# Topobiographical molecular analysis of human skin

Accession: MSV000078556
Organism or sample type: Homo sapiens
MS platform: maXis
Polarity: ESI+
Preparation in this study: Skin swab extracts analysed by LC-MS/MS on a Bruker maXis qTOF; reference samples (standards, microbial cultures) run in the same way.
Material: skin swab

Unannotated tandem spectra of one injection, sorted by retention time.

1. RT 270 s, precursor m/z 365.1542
"M/Z","Height"
"105.074","83"
"118.070","67"
"122.033","100"
"124.077","80"
"159.080","70"
"165.125","70"
"177.118","83"
"251.197","70"
"252.102","73"
"253.212","87"
"265.153","77"
"307.175","77"
"320.103","80"
"363.172","70"

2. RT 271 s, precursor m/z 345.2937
"M/Z","Height"
"105.033","9"
"106.037","4"
"115.040","4"
"125.102","4"
"163.075","18"
"219.092","4"
"226.216","100"
"227.219","12"
"229.157","4"
"299.275","4"
"305.140","4"
"311.215","4"
"343.144","4"
"343.218","4"

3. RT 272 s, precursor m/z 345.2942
"M/Z","Height"
"105.033","4"
"125.096","3"
"137.066","3"
"146.081","3"
"163.074","15"
"164.077","5"
"219.101","2"
"226.217","100"
"227.219","19"
"240.228","2"
"329.175","3"

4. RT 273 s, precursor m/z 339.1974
"M/Z","Height"
"99.079","14"
"117.070","9"
"131.058","9"
"157.103","9"
"169.051","9"
"191.152","9"
"197.112","11"
"243.176","13"
"257.267","10"
"267.189","11"
"269.097","9"
"280.217","9"
"337.106","100"
"337.248","16"

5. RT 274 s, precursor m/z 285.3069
"M/Z","Height"
"101.062","4"
"107.085","4"
"115.074","4"
"139.114","5"
"151.147","4"
"153.122","4"
"163.147","5"
"215.199","4"
"216.203","6"
"231.133","4"
"240.232","100"
"241.235","19"
"244.241","4"
"247.242","7"

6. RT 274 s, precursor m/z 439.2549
"M/Z","Height"
"177.117","69"
"183.115","69"
"194.115","71"
"225.148","77"
"235.079","94"
"241.162","66"
"251.093","71"
"273.180","66"
"329.927","71"
"355.111","63"
"399.079","66"
"436.276","66"
"437.235","69"
"437.278","100"

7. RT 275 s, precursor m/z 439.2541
"M/Z","Height"
"107.046","37"
"110.073","40"
"173.116","35"
"201.161","35"
"214.155","37"
"227.124","44"
"230.079","37"
"233.980","35"
"237.083","35"
"313.081","37"
"375.208","39"
"413.761","37"
"423.261","40"
"437.249","100"

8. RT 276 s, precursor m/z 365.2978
"M/Z","Height"
"105.069","22"
"126.052","53"
"127.148","22"
"213.098","24"
"240.232","38"
"243.098","28"
"249.144","23"
"262.212","100"
"263.218","57"
"295.127","22"
"299.168","22"
"307.271","88"
"319.196","23"
"349.255","30"

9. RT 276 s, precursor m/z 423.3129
"M/Z","Height"
"102.052","8"
"166.100","9"
"169.088","8"
"181.125","8"
"211.097","8"
"213.118","8"
"214.860","8"
"240.232","100"
"259.175","10"
"333.236","9"
"370.215","8"
"409.006","9"
"421.225","20"
"421.255","11"

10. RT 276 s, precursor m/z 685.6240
"M/Z","Height"
"177.110","7"
"191.036","7"
"227.106","7"
"240.232","100"
"241.238","17"
"242.243","7"
"246.056","7"
"289.185","7"
"337.109","7"
"343.294","52"
"344.299","27"
"365.142","10"
"415.258","7"
"571.989","7"

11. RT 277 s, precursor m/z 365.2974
"M/Z","Height"
"126.051","100"
"139.107","37"
"163.115","41"
"169.044","37"
"215.169","37"
"223.137","37"
"227.127","48"
"240.234","54"
"262.213","89"
"306.213","38"
"307.277","43"
"308.270","49"
"350.207","59"
"363.247","57"

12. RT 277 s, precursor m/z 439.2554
"M/Z","Height"
"132.054","57"
"149.128","60"
"153.065","66"
"198.141","60"
"209.074","71"
"211.100","60"
"230.133","57"
"258.219","57"
"270.175","80"
"271.061","77"
"305.188","100"
"310.122","74"
"325.159","63"
"387.187","66"

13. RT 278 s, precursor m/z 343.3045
"M/Z","Height"
"105.036","5"
"163.076","15"
"240.232","100"
"241.235","14"

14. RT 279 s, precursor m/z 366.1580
"M/Z","Height"
"95.062","71"
"109.099","68"
"121.046","59"
"181.127","65"
"210.145","59"
"221.950","62"
"229.094","62"
"235.186","59"
"241.181","68"
"264.716","71"
"311.170","62"
"350.203","100"
"364.127","76"
"364.294","62"

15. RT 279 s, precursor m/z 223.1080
"M/Z","Height"
"97.972","8"
"101.056","11"
"105.032","8"
"120.034","8"
"139.114","8"
"149.023","100"
"150.026","9"
"177.055","29"
"178.052","8"
"181.049","9"
"193.012","8"
"195.113","56"
"204.090","10"
"221.218","9"

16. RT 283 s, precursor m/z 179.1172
"M/Z","Height"
"97.990","25"
"104.028","15"
"105.068","22"
"115.051","19"
"117.069","29"
"118.076","30"
"123.043","100"
"124.047","41"
"139.007","16"
"143.020","17"
"155.034","19"
"161.096","75"
"162.095","17"
"172.993","19"

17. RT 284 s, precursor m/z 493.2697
"M/Z","Height"
"91.056","81"
"99.046","81"
"111.043","96"
"125.096","96"
"133.103","100"
"139.110","85"
"195.028","81"
"217.074","88"
"223.151","92"
"223.207","81"
"245.890","96"
"313.147","96"
"473.252","81"
"491.246","81"

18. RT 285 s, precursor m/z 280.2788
"M/Z","Height"
"94.063","53"
"108.077","44"
"154.955","47"
"183.102","49"
"213.920","40"
"225.124","44"
"237.144","62"
"247.239","49"
"248.235","40"
"250.257","100"
"251.258","53"
"255.072","42"
"278.051","42"
"278.101","42"

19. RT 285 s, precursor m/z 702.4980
"M/Z","Height"
"144.090","9"
"250.252","12"
"251.132","9"
"260.236","9"
"274.153","9"
"278.252","13"
"278.914","8"
"280.264","33"
"298.275","32"
"299.273","13"
"316.283","100"
"317.286","12"
"319.690","9"
"371.294","8"

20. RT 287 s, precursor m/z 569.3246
"M/Z","Height"
"109.063","42"
"133.085","47"
"157.091","40"
"165.094","51"
"229.089","51"
"257.095","40"
"261.121","40"
"316.280","47"
"415.230","100"
"510.492","47"
"555.304","45"
"555.385","45"
"560.898","40"
"566.363","76"

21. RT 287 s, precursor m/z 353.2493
"M/Z","Height"
"133.096","69"
"141.110","66"
"161.067","83"
"193.136","69"
"239.178","72"
"251.985","100"
"259.130","66"
"266.034","69"
"296.221","79"
"299.161","86"
"299.202","90"
"317.210","79"
"339.171","76"
"351.210","79"

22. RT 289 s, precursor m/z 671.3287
"M/Z","Height"
"141.990","90"
"143.082","74"
"171.139","87"
"177.117","81"
"203.072","77"
"229.148","74"
"282.044","84"
"338.161","77"
"349.184","97"
"353.231","77"
"387.208","77"
"478.266","87"
"651.319","94"
"668.349","100"

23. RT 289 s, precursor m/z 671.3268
"M/Z","Height"
"171.135","76"
"247.145","78"
"337.106","67"
"353.230","67"
"354.230","84"
"398.256","67"
"651.314","73"
"652.318","60"
"661.406","67"
"663.887","84"
"668.349","78"
"669.270","100"
"669.337","67"
"669.373","80"

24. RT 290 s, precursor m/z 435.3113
"M/Z","Height"
"165.057","10"
"183.029","11"
"315.086","9"
"317.064","13"
"327.050","8"
"331.083","7"
"339.045","8"
"345.064","17"
"359.075","10"
"360.088","7"
"374.060","8"
"387.068","11"
"433.150","100"
"433.261","8"

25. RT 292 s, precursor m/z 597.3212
"M/Z","Height"
"141.160","55"
"149.021","59"
"157.085","55"
"180.131","55"
"205.080","59"
"213.109","82"
"288.297","93"
"312.093","59"
"321.766","73"
"388.205","61"
"556.337","66"
"559.293","100"
"564.368","77"
"595.321","77"

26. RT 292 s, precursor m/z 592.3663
"M/Z","Height"
"125.096","16"
"213.111","34"
"214.120","14"
"227.129","24"
"383.205","13"
"387.202","100"
"401.213","78"
"415.232","16"
"416.234","14"
"539.284","36"
"540.285","23"
"557.296","38"
"558.305","18"
"575.306","19"

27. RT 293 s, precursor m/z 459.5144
"M/Z","Height"
"189.164","5"
"206.123","5"
"230.248","100"
"231.252","25"
"232.255","8"
"232.883","5"
"272.152","6"
"301.128","5"
"308.266","9"
"317.171","5"
"334.671","5"
"412.165","5"
"421.264","8"
"424.263","5"

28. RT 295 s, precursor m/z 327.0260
"M/Z","Height"
"98.983","100"
"103.075","8"
"109.070","6"
"117.070","13"
"174.992","57"
"176.989","19"
"180.144","6"
"250.999","16"
"267.266","7"
"273.199","7"
"285.277","31"
"286.278","8"
"303.292","8"
"325.335","6"

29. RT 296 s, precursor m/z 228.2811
"M/Z","Height"
"122.862","37"
"128.953","41"
"140.987","39"
"141.952","41"
"146.121","45"
"149.059","49"
"153.089","41"
"163.936","100"
"186.957","39"
"189.955","37"
"196.968","37"
"197.015","41"
"209.155","39"
"212.238","41"

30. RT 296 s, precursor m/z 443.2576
"M/Z","Height"
"191.072","16"
"215.143","18"
"221.153","13"
"239.172","12"
"255.120","13"
"300.138","13"
"329.147","14"
"341.364","13"
"355.109","18"
"370.203","14"
"385.179","13"
"399.171","100"
"400.172","52"
"429.279","19"

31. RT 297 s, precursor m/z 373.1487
"M/Z","Height"
"116.072","30"
"140.014","37"
"151.074","28"
"183.031","40"
"211.027","39"
"271.056","49"
"285.039","41"
"289.207","33"
"299.062","37"
"335.264","29"
"343.081","100"
"354.255","29"
"355.287","37"
"358.103","63"

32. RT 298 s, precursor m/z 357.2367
"M/Z","Height"
"105.034","30"
"121.043","20"
"121.102","13"
"139.051","43"
"140.061","11"
"163.075","73"
"164.081","15"
"203.144","28"
"219.175","100"
"220.178","22"
"221.115","13"
"226.083","10"
"249.062","10"
"355.205","12"

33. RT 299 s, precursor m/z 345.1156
"M/Z","Height"
"105.034","41"
"135.043","43"
"161.060","29"
"163.074","100"
"171.101","35"
"185.058","25"
"189.110","38"
"190.061","28"
"231.066","31"
"253.049","36"
"269.042","31"
"287.055","37"
"309.206","57"
"330.073","35"

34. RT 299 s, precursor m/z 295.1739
"M/Z","Height"
"107.084","16"
"111.082","11"
"119.088","11"
"121.101","13"
"125.097","18"
"149.096","14"
"161.098","11"
"163.148","100"
"164.148","18"
"181.158","18"
"193.089","11"
"209.123","11"
"231.208","16"
"257.246","33"

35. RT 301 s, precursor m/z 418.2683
"M/Z","Height"
"101.060","19"
"111.044","21"
"129.053","17"
"133.100","15"
"171.139","15"
"201.111","60"
"202.114","14"
"255.158","13"
"329.162","34"
"330.159","14"
"383.246","20"
"401.217","100"
"401.275","17"
"402.219","44"

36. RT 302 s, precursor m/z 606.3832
"M/Z","Height"
"125.095","18"
"213.111","35"
"227.128","51"
"383.205","40"
"397.221","26"
"401.217","100"
"402.218","16"
"415.232","66"
"416.240","12"
"553.303","45"
"554.312","16"
"571.312","79"
"572.318","18"
"589.321","34"

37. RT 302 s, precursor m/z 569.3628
"M/Z","Height"
"107.083","63"
"114.093","60"
"124.086","97"
"131.046","63"
"153.092","66"
"185.109","66"
"227.126","80"
"267.157","69"
"286.139","63"
"337.098","63"
"369.236","63"
"554.315","69"
"567.273","100"
"567.343","91"

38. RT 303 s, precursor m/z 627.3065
"M/Z","Height"
"93.076","33"
"131.070","53"
"191.177","30"
"195.032","30"
"211.036","38"
"245.072","100"
"263.075","36"
"350.166","32"
"401.211","32"
"456.735","32"
"573.254","36"
"623.433","33"
"625.326","58"
"625.363","41"

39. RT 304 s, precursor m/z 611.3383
"M/Z","Height"
"107.089","45"
"123.113","45"
"149.094","47"
"168.102","51"
"177.113","47"
"189.107","63"
"365.139","49"
"387.191","53"
"399.241","65"
"402.215","63"
"554.301","47"
"570.369","90"
"573.311","100"
"609.340","67"

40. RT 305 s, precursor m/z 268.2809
"M/Z","Height"
"98.982","85"
"111.118","73"
"145.019","92"
"170.152","81"
"189.162","96"
"191.182","73"
"218.072","77"
"238.253","100"
"245.224","85"
"249.275","77"
"250.250","100"
"251.205","73"
"252.213","73"
"261.973","77"

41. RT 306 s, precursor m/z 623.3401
"M/Z","Height"
"123.078","60"
"133.064","33"
"135.076","30"
"162.101","33"
"212.074","34"
"226.113","38"
"233.074","44"
"286.276","53"
"311.268","30"
"339.112","30"
"431.263","33"
"586.241","32"
"609.918","32"
"621.413","100"

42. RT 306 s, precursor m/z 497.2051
"M/Z","Height"
"96.082","67"
"171.134","64"
"191.185","73"
"229.139","67"
"233.083","100"
"279.193","67"
"361.204","64"
"426.253","64"
"427.160","79"
"455.784","67"
"461.316","73"
"479.353","67"
"494.350","85"
"495.284","94"

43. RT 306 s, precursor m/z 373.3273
"M/Z","Height"
"119.090","4"
"177.099","4"
"240.223","4"
"249.102","5"
"251.197","5"
"254.247","100"
"255.251","17"
"258.094","4"
"267.307","4"
"313.209","8"
"323.187","4"
"331.091","4"
"335.282","5"
"371.233","4"

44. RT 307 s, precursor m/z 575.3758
"M/Z","Height"
"125.095","12"
"227.128","41"
"245.137","34"
"246.142","18"
"369.225","38"
"370.231","13"
"387.237","100"
"388.243","14"
"415.230","53"
"416.236","16"
"539.320","29"
"557.335","48"
"558.333","28"
"559.345","12"

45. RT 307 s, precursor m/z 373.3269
"M/Z","Height"
"136.989","6"
"169.067","5"
"193.125","5"
"209.117","5"
"220.087","6"
"223.103","6"
"226.208","6"
"245.146","9"
"254.247","100"
"255.250","12"
"256.258","6"
"270.132","6"
"273.131","7"
"281.850","6"

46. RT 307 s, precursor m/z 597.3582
"M/Z","Height"
"107.083","45"
"135.085","41"
"177.108","38"
"221.032","38"
"229.088","43"
"332.851","45"
"355.180","45"
"409.222","57"
"547.362","41"
"558.326","45"
"561.360","48"
"588.380","41"
"594.296","40"
"595.349","100"

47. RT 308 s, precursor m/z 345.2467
"M/Z","Height"
"101.061","30"
"105.033","9"
"111.044","49"
"129.055","100"
"130.061","12"
"163.074","50"
"163.147","48"
"181.158","60"
"199.169","61"
"200.172","20"
"309.209","17"
"310.215","10"
"327.213","21"
"328.214","10"

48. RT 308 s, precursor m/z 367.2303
"M/Z","Height"
"110.976","5"
"117.098","8"
"121.064","6"
"123.038","6"
"125.089","5"
"151.072","6"
"153.070","5"
"221.106","8"
"237.052","5"
"253.110","6"
"277.177","5"
"297.187","6"
"306.206","5"
"365.135","100"

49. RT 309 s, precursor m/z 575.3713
"M/Z","Height"
"97.102","21"
"125.096","32"
"227.127","77"
"245.141","27"
"261.109","27"
"337.100","19"
"369.225","26"
"387.235","100"
"388.241","23"
"399.232","19"
"415.231","64"
"539.324","41"
"541.306","22"
"557.329","85"

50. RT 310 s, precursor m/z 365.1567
"M/Z","Height"
"127.069","50"
"164.081","50"
"195.175","48"
"197.152","55"
"202.152","53"
"207.101","60"
"209.080","78"
"211.097","50"
"224.153","53"
"231.106","50"
"305.237","50"
"349.210","100"
"357.702","53"
"363.171","50"

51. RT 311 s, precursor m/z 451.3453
"M/Z","Height"
"105.036","9"
"105.073","16"
"109.065","10"
"141.973","11"
"144.066","9"
"203.106","11"
"268.263","100"
"269.258","24"
"277.220","10"
"282.247","10"
"397.231","11"
"449.207","10"
"449.249","11"
"449.339","10"

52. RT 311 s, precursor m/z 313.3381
"M/Z","Height"
"109.103","23"
"128.109","20"
"135.043","21"
"149.060","100"
"159.116","22"
"189.090","21"
"201.071","23"
"219.068","22"
"268.261","91"
"268.292","21"
"277.215","54"
"279.233","29"
"295.226","29"
"296.170","21"

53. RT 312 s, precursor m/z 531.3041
"M/Z","Height"
"91.054","12"
"107.083","10"
"115.055","12"
"119.086","100"
"120.088","11"
"129.053","8"
"133.065","17"
"243.102","8"
"263.126","41"
"264.131","10"
"279.123","9"
"307.117","9"
"397.196","20"
"411.179","16"

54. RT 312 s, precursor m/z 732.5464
"M/Z","Height"
"106.087","7"
"177.048","14"
"254.283","10"
"255.164","8"
"300.291","8"
"316.321","100"
"317.323","49"
"318.301","96"
"319.303","17"
"320.310","8"
"415.209","11"
"416.213","9"
"437.196","18"
"590.876","7"

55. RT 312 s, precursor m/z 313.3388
"M/Z","Height"
"105.031","37"
"107.085","27"
"149.060","100"
"149.086","27"
"165.125","28"
"177.088","26"
"180.184","28"
"268.265","70"
"277.216","38"
"279.229","39"
"294.283","38"
"295.225","74"
"295.281","30"
"297.211","29"

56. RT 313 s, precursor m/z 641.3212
"M/Z","Height"
"209.048","27"
"227.061","54"
"227.091","19"
"245.069","100"
"263.081","50"
"264.083","29"
"276.165","20"
"285.098","25"
"319.108","24"
"402.219","24"
"403.480","22"
"435.162","22"
"471.186","19"
"639.350","26"

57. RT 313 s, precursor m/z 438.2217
"M/Z","Height"
"120.089","92"
"133.094","85"
"135.078","73"
"149.133","85"
"161.030","100"
"194.088","77"
"205.103","73"
"233.123","77"
"269.133","77"
"273.180","81"
"383.242","100"
"418.253","81"
"435.285","88"
"436.097","77"

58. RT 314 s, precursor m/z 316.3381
"M/Z","Height"
"105.034","22"
"106.087","16"
"111.045","13"
"125.096","13"
"135.066","12"
"138.047","12"
"149.060","100"
"150.059","16"
"163.110","15"
"163.138","14"
"181.157","18"
"279.230","26"
"295.151","13"
"314.341","35"

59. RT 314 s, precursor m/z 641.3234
"M/Z","Height"
"171.105","28"
"199.170","29"
"200.176","29"
"209.049","30"
"219.150","28"
"227.058","92"
"227.125","75"
"245.070","100"
"246.075","29"
"263.080","80"
"301.097","36"
"571.793","28"
"606.780","29"
"639.299","29"

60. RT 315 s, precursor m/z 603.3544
"M/Z","Height"
"153.089","15"
"227.127","69"
"228.128","16"
"229.136","14"
"365.138","12"
"397.223","51"
"398.224","14"
"401.213","14"
"415.231","100"
"416.235","31"
"567.316","36"
"568.317","15"
"585.321","53"
"586.338","25"
